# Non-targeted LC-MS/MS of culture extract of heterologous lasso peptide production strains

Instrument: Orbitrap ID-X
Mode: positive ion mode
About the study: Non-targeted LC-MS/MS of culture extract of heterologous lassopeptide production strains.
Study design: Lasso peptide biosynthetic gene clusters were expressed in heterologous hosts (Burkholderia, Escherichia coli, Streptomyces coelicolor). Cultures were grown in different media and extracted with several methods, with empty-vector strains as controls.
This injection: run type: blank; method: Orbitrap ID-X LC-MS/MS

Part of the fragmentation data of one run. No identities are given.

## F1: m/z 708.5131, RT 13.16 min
```text
383.1492 ... 0.09
439.2125 ... 0.32
495.1888 ... 0.04
495.2751 ... 1.00
551.3398 ... 0.56
607.4032 ... 0.47
663.4666 ... 0.41
708.5107 ... 0.18
```

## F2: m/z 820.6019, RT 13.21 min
```text
89.0596 ... 1.00
117.0909 ... 0.04
131.0705 ... 0.05
133.0860 ... 0.86
158.1902 ... 0.03
175.0973 ... 0.05
177.1123 ... 0.23
221.1387 ... 0.07
457.7958 ... 0.04
635.3880 ... 0.33
820.6132 ... 0.24
```

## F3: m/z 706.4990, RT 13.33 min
```text
383.1489 ... 0.09
439.2125 ... 0.33
495.1893 ... 0.04
495.2755 ... 1.00
551.3399 ... 0.58
607.4034 ... 0.45
663.4671 ... 0.35
```

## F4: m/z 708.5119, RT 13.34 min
```text
383.1516 ... 0.08
439.2152 ... 0.34
495.1523 ... 0.03
495.1902 ... 0.06
495.2789 ... 1.00
551.2384 ... 0.03
551.3430 ... 0.62
607.4077 ... 0.52
663.4711 ... 0.48
```

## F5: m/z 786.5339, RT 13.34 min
```text
124.0869 ... 1.00
383.1434 ... 0.04
439.2057 ... 0.16
495.2679 ... 0.46
551.3310 ... 0.27
607.3939 ... 0.25
663.4565 ... 0.21
```

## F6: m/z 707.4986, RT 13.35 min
```text
383.1496 ... 0.06
384.1530 ... 0.06
439.2129 ... 0.24
440.2160 ... 0.32
495.2760 ... 0.53
496.1904 ... 0.04
496.2793 ... 1.00
551.3401 ... 0.21
552.3436 ... 0.68
607.4027 ... 0.12
608.4075 ... 0.58
663.4675 ... 0.05
664.4709 ... 0.47
707.5058 ... 0.65
```

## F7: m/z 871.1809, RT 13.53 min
```text
137.8589 ... 0.08
192.8571 ... 0.09
437.9593 ... 0.13
871.1821 ... 1.00
```

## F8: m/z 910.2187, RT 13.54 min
```text
95.0525 ... 0.05
113.1454 ... 0.06
124.8753 ... 0.06
149.0453 ... 0.27
167.0552 ... 0.13
210.8647 ... 0.09
222.9812 ... 0.09
223.0640 ... 0.25
225.0430 ... 0.13
239.0964 ... 0.11
281.0527 ... 0.22
285.0107 ... 0.38
299.0635 ... 0.59
324.1454 ... 0.10
341.0189 ... 0.14
344.9772 ... 0.14
355.0712 ... 1.00
359.0295 ... 0.59
371.1014 ... 0.18
391.8122 ... 0.09
400.9873 ... 0.12
415.0390 ... 0.27
418.9972 ... 0.24
429.0926 ... 0.41
445.1225 ... 0.11
475.0051 ... 0.25
489.0566 ... 0.20
```

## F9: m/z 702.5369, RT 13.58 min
```text
87.0451 ... 0.10
89.0610 ... 1.00
90.0644 ... 0.15
91.0652 ... 0.04
133.0880 ... 0.53
134.0913 ... 0.15
135.0926 ... 0.05
177.1150 ... 0.09
177.1296 ... 0.04
178.1183 ... 0.04
215.0506 ... 0.07
219.1783 ... 0.08
257.0989 ... 0.09
365.1575 ... 0.10
421.2236 ... 0.05
503.3167 ... 0.04
504.3206 ... 0.08
505.3221 ... 0.13
```

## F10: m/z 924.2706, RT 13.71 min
```text
149.0447 ... 0.14
167.0552 ... 0.05
221.0840 ... 0.05
223.0637 ... 0.15
225.0430 ... 0.10
268.9788 ... 0.12
281.0517 ... 0.19
285.0101 ... 0.40
297.0833 ... 0.03
299.0621 ... 0.35
324.9873 ... 0.03
341.0182 ... 0.18
344.9758 ... 0.03
355.0698 ... 1.00
359.0284 ... 0.47
371.1014 ... 0.28
373.0803 ... 0.04
415.0370 ... 0.04
429.0892 ... 0.36
445.1211 ... 0.08
```

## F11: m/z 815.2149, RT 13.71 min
```text
91.0570 ... 0.09
149.0444 ... 0.27
167.0549 ... 0.09
221.0842 ... 0.23
225.0420 ... 0.10
239.0945 ... 0.23
268.9789 ... 0.09
281.0513 ... 0.22
285.0099 ... 0.31
299.0620 ... 0.51
341.0199 ... 0.07
344.9768 ... 0.07
355.0695 ... 1.00
359.0290 ... 0.15
373.0793 ... 0.03
400.9832 ... 0.04
415.0367 ... 0.11
418.9965 ... 0.06
429.0901 ... 0.08
```

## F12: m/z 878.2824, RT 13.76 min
```text
117.0907 ... 0.05
131.0692 ... 0.05
133.0859 ... 0.66
135.1646 ... 0.05
177.1118 ... 0.13
223.0639 ... 0.13
281.0551 ... 0.17
285.0115 ... 0.26
299.0635 ... 0.25
334.9529 ... 0.07
341.0186 ... 0.16
355.0709 ... 1.00
359.0298 ... 0.23
371.1021 ... 0.26
429.0277 ... 0.08
429.0910 ... 0.30
433.0793 ... 0.09
467.1062 ... 0.16
468.1067 ... 0.18
541.1221 ... 0.40
542.1237 ... 0.66
550.2830 ... 0.07
616.1448 ... 0.09
679.4135 ... 0.19
```

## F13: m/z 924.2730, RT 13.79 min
```text
149.0450 ... 0.13
167.0555 ... 0.05
221.0846 ... 0.04
223.0639 ... 0.15
225.0432 ... 0.12
227.0227 ... 0.03
239.0948 ... 0.04
268.9785 ... 0.13
281.0514 ... 0.17
285.0101 ... 0.38
297.0829 ... 0.05
299.0620 ... 0.36
324.9871 ... 0.03
341.0184 ... 0.18
344.9773 ... 0.04
355.0695 ... 1.00
359.0281 ... 0.45
371.1014 ... 0.30
373.0815 ... 0.04
415.0384 ... 0.04
429.0887 ... 0.33
445.1198 ... 0.10
542.1214 ... 0.03
```

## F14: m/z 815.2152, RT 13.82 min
```text
91.0573 ... 0.10
149.0448 ... 0.26
167.0554 ... 0.09
221.0846 ... 0.27
225.0432 ... 0.11
227.0222 ... 0.04
239.0950 ... 0.21
268.9787 ... 0.12
281.0514 ... 0.22
283.0302 ... 0.03
285.0100 ... 0.32
299.0620 ... 0.49
341.0177 ... 0.07
344.9764 ... 0.12
355.0695 ... 1.00
359.0283 ... 0.19
415.0364 ... 0.11
418.9953 ... 0.07
429.0879 ... 0.06
```

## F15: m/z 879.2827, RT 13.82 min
```text
133.0862 ... 0.22
137.0006 ... 0.06
149.0447 ... 0.08
177.1132 ... 0.06
223.0643 ... 0.11
281.0514 ... 0.06
285.0119 ... 0.17
299.0629 ... 0.20
300.0647 ... 0.09
355.0713 ... 0.47
356.0721 ... 0.39
359.0280 ... 0.12
359.0633 ... 0.06
361.0569 ... 0.11
371.1032 ... 0.14
372.1031 ... 0.10
429.0902 ... 0.11
430.0930 ... 0.13
433.0788 ... 0.12
434.0772 ... 0.11
435.0767 ... 0.14
467.1031 ... 0.21
468.1042 ... 0.07
469.1032 ... 0.23
541.1230 ... 0.53
542.1254 ... 0.46
543.1216 ... 1.00
617.1420 ... 0.13
```

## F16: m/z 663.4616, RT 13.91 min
```text
327.0784 ... 0.03
383.1411 ... 0.11
439.2036 ... 0.30
495.2657 ... 0.63
551.3283 ... 0.31
607.3915 ... 0.18
663.4643 ... 1.00
```

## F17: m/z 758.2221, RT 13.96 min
```text
91.0571 ... 0.08
149.0450 ... 0.38
167.0556 ... 0.16
221.0851 ... 0.24
225.0437 ... 0.18
227.0231 ... 0.05
239.0958 ... 0.21
268.9805 ... 0.03
281.0527 ... 0.50
283.0331 ... 0.04
285.0111 ... 0.12
295.1037 ... 0.03
299.0630 ... 1.00
324.9881 ... 0.04
341.0195 ... 0.22
343.0008 ... 0.04
344.9778 ... 0.19
355.0714 ... 0.33
359.0297 ... 0.55
415.0388 ... 0.29
429.0913 ... 0.31
503.1095 ... 0.21
```

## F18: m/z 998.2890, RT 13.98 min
```text
149.0444 ... 0.17
167.0554 ... 0.05
221.0844 ... 0.07
223.0631 ... 0.12
225.0429 ... 0.11
227.0215 ... 0.04
239.0935 ... 0.04
268.9785 ... 0.11
281.0510 ... 0.17
285.0097 ... 0.36
299.0256 ... 0.03
299.0620 ... 0.41
341.0181 ... 0.16
344.9746 ... 0.04
355.0697 ... 1.00
359.0284 ... 0.47
371.1015 ... 0.28
373.0820 ... 0.04
415.0393 ... 0.05
429.0895 ... 0.34
445.1194 ... 0.11
503.1070 ... 0.04
```

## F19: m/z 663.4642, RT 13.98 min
```text
327.0775 ... 0.01
383.1411 ... 0.07
439.2039 ... 0.19
495.2659 ... 0.40
551.3283 ... 0.18
607.3917 ... 0.11
663.4650 ... 1.00
```
